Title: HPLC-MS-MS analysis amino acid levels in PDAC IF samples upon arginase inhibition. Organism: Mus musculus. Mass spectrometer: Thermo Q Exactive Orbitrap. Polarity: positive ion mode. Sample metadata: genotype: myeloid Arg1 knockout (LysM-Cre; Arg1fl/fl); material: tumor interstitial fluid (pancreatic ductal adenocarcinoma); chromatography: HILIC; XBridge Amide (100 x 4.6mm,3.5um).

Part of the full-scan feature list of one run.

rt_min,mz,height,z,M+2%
9.42,188.9533,5.7e5,-,-
9.42,276.9011,5.6e5,-,-
9.42,96.9216,5.0e5,-,-
9.42,450.9358,4.2e5,-,-
9.42,106.9505,3.4e5,-,-
9.42,149.9926,3.1e5,-,-
9.42,358.9041,3.0e5,-,-
9.42,278.8988,2.8e5,-,-
9.42,218.9522,2.7e5,-,-
9.42,360.8833,2.6e5,-,-
9.42,412.9590,2.3e5,-,-
9.42,135.9770,2.1e5,-,-
9.42,440.9069,2.1e5,-,-
9.42,278.8806,2.0e5,-,-
9.42,488.9128,1.9e5,-,-
9.42,285.0549,1.8e5,-,-
9.42,310.9305,1.8e5,-,-
9.42,482.9048,1.7e5,-,-
9.42,243.9955,1.6e5,-,-
9.42,163.9906,1.3e5,-,-
9.42,178.0239,1.3e5,-,-
9.42,284.9188,1.1e5,-,-
9.42,360.9016,1.0e5,-,-
9.42,176.0082,9.7e4,-,-
9.42,458.8602,6.6e4,-,-
9.42,468.9498,6.1e4,-,-
9.42,194.9663,5.5e4,-,-
9.44,232.9795,5.9e5,-,-
9.44,313.9983,1.5e5,-,-
9.44,178.9248,1.4e5,-,-
9.44,152.9746,1.3e5,-,-
9.44,231.9956,1.2e5,-,-
9.44,299.9829,9.9e4,-,-
9.46,284.9462,1.2e5,-,-
9.49,260.9277,8.1e5,-,-
9.49,204.9730,4.5e5,-,-
9.49,342.9299,4.0e5,-,-
9.49,269.0111,3.8e5,-,-
9.49,136.0480,2.0e5,-,-
9.49,187.0871,1.7e5,-,-
9.49,225.0342,1.1e5,-,-
9.49,332.9544,7.3e4,-,-
9.51,314.9823,7.8e5,1,-
9.51,352.9591,7.8e5,1,-
9.51,180.9036,6.8e5,-,-
9.51,262.9249,3.0e5,-,-
9.51,424.9330,2.9e5,-,-
9.51,104.9553,2.7e5,-,-
9.51,286.9517,2.6e5,-,-
9.51,186.9072,2.5e5,-,-
9.51,265.1116,2.4e5,-,-
9.51,478.9880,1.9e5,-,-
9.51,268.8456,1.7e5,-,-
9.51,360.9574,1.1e5,-,-
9.51,309.9368,8.1e4,-,-
9.53,434.9617,5.3e5,-,-
9.53,262.9067,4.2e5,-,-
9.53,62.9818,3.5e5,-,-
9.53,344.9095,3.3e5,-,-
9.53,396.9848,3.3e5,-,-
9.53,149.0183,2.6e5,-,-
9.53,162.0499,2.6e5,-,-
9.53,202.9563,2.3e5,-,-
9.53,71.2418,2.1e5,-,-
9.53,426.9119,2.1e5,-,-
9.53,426.9306,1.3e5,-,-
9.53,243.9650,1.2e5,-,-
9.53,91.7423,1.0e5,-,-
9.56,104.9873,7.1e5,-,-
9.56,268.9786,6.7e5,-,-
9.56,463.0142,3.7e5,-,-
9.56,472.9390,3.7e5,-,-
9.56,186.9797,3.4e5,-,-
9.56,104.9852,2.9e5,-,-
9.56,366.9504,2.6e5,-,-
9.56,284.9507,2.5e5,-,-
9.56,104.9798,2.4e5,-,-
9.56,106.0391,2.3e5,-,-
9.56,176.0292,2.2e5,-,-
9.56,366.9936,2.1e5,-,-
9.56,86.9086,1.8e5,-,-
9.56,350.9717,1.7e5,-,-
9.56,284.0093,1.4e5,-,-
9.56,300.0122,1.3e5,-,-
9.56,104.4922,1.3e5,-,-
9.56,146.0108,1.1e5,-,-
9.56,287.2266,1.1e5,-,-
9.56,344.9275,1.1e5,-,-
9.56,148.0842,9.5e4,-,-
9.56,231.0210,9.3e4,-,-
9.56,288.9742,8.9e4,-,-
9.56,112.2430,6.1e4,-,-
9.56,69.2022,5.2e4,-,-
9.58,381.0113,5.3e5,-,-
9.58,120.0031,2.7e5,-,-
9.58,146.0246,2.4e5,-,-
9.58,132.0031,2.3e5,-,-
9.58,64.0213,1.3e5,-,-
9.58,350.7668,8.1e4,-,-
9.58,182.9018,7.3e4,-,-
9.60,418.9882,8.0e5,-,-
9.60,185.8086,2.9e5,-,-
9.60,188.1922,2.7e5,-,-
9.60,271.0661,2.3e5,-,-
9.60,266.9530,2.2e5,-,-
9.60,104.4931,2.1e5,-,-
9.60,105.4952,2.1e5,-,-
9.60,436.0113,1.3e5,-,-
9.63,134.0186,5.9e5,-,-
9.63,67.2484,4.0e5,-,-
9.63,187.0252,2.4e5,-,-
9.63,351.2315,8.9e4,-,-
9.65,432.9726,3.4e5,-,-
9.65,216.0218,2.3e5,-,-
9.65,298.0240,2.3e5,-,-
9.65,451.9788,2.2e5,-,-
9.65,164.0291,2.0e5,-,-
9.65,206.0395,1.9e5,-,-
9.65,244.0526,1.3e5,-,-
9.65,123.0027,1.2e5,-,-
9.65,183.0827,9.5e4,-,-
9.65,178.9927,7.0e4,-,-
9.68,82.0262,8.2e5,-,-
9.68,187.0448,2.5e5,-,-
9.68,147.0157,1.7e5,-,-
9.68,144.9841,1.0e5,-,-
9.68,218.0091,6.9e4,-,-
9.70,350.9827,5.5e5,-,-
9.70,64.0141,3.4e5,-,-
9.70,186.9756,2.6e5,-,-
9.70,272.0060,2.2e5,-,-
9.70,229.1406,2.1e5,-,-
9.70,380.0272,1.3e5,-,-
9.70,419.9914,1.1e5,-,-
9.70,351.0744,1.1e5,-,-
9.70,245.9574,1.0e5,-,-
9.70,84.0443,6.9e4,-,-
9.70,86.0599,6.4e4,-,-
9.72,269.0217,2.9e5,-,-
9.72,156.0418,2.9e5,-,-
9.72,105.0385,1.8e5,-,-
9.72,105.0457,1.7e5,-,-
9.72,136.0061,1.5e5,-,-
9.72,354.0078,1.4e5,-,-
9.72,351.0360,1.2e5,-,-
9.72,469.3273,9.8e4,-,-
9.75,351.0186,5.0e5,-,-
9.75,433.0342,3.5e5,-,-
9.75,433.0282,3.2e5,-,-
9.75,65.0129,2.7e5,-,-
9.75,105.0010,1.9e5,-,-
9.75,187.0176,1.6e5,-,-
9.75,105.0210,1.6e5,-,-
9.75,186.9120,1.3e5,-,-
9.77,255.9861,2.2e5,-,-
9.79,269.0260,2.0e5,-,-
9.79,492.9587,1.4e5,-,-
9.79,165.0876,5.7e4,-,-
9.81,104.9547,3.4e5,-,-
9.81,104.9989,2.3e5,-,-
9.81,187.0109,2.2e5,-,-
9.81,63.9982,1.4e5,-,-
9.81,244.0523,9.5e4,-,-
9.81,187.1261,8.8e4,-,-
9.84,62.9819,4.8e5,-,-
9.84,105.0045,4.5e5,-,-
9.84,187.0234,4.1e5,-,-
9.84,186.9066,3.2e5,-,-
9.84,269.0483,3.1e5,-,-
9.84,328.9531,2.4e5,-,-
9.84,268.8453,2.3e5,-,-
9.84,186.9677,2.2e5,-,-
9.84,186.9258,1.5e5,-,-
9.84,337.9886,1.5e5,-,-
9.84,104.9629,1.5e5,-,-
9.84,202.0061,1.2e5,-,-
9.84,268.8787,1.1e5,-,-
9.84,249.0452,9.9e4,-,-
9.84,293.0081,7.7e4,-,-
9.86,106.9963,7.9e5,-,-
9.86,268.9744,3.4e5,-,-
9.86,269.1491,2.4e5,-,-
9.86,64.0336,1.3e5,-,-
9.86,64.0206,1.1e5,-,-
9.86,146.0387,6.0e4,-,-
9.89,269.0175,5.4e5,-,-
9.89,306.9533,4.7e5,-,-
9.89,490.9620,3.7e5,-,-
9.89,146.0131,2.6e5,-,-
9.89,224.9509,2.4e5,-,-
9.89,160.0342,2.1e5,-,-
9.89,121.9743,1.4e5,-,-
9.89,64.0213,1.1e5,-,-
9.89,64.0103,8.9e4,-,-
9.89,96.0442,6.8e4,-,-
9.91,246.9506,5.2e5,-,-
9.91,67.2484,3.6e5,-,-
9.91,229.0250,2.4e5,-,-
9.91,227.0163,2.2e5,-,-
9.91,351.0297,1.8e5,-,-
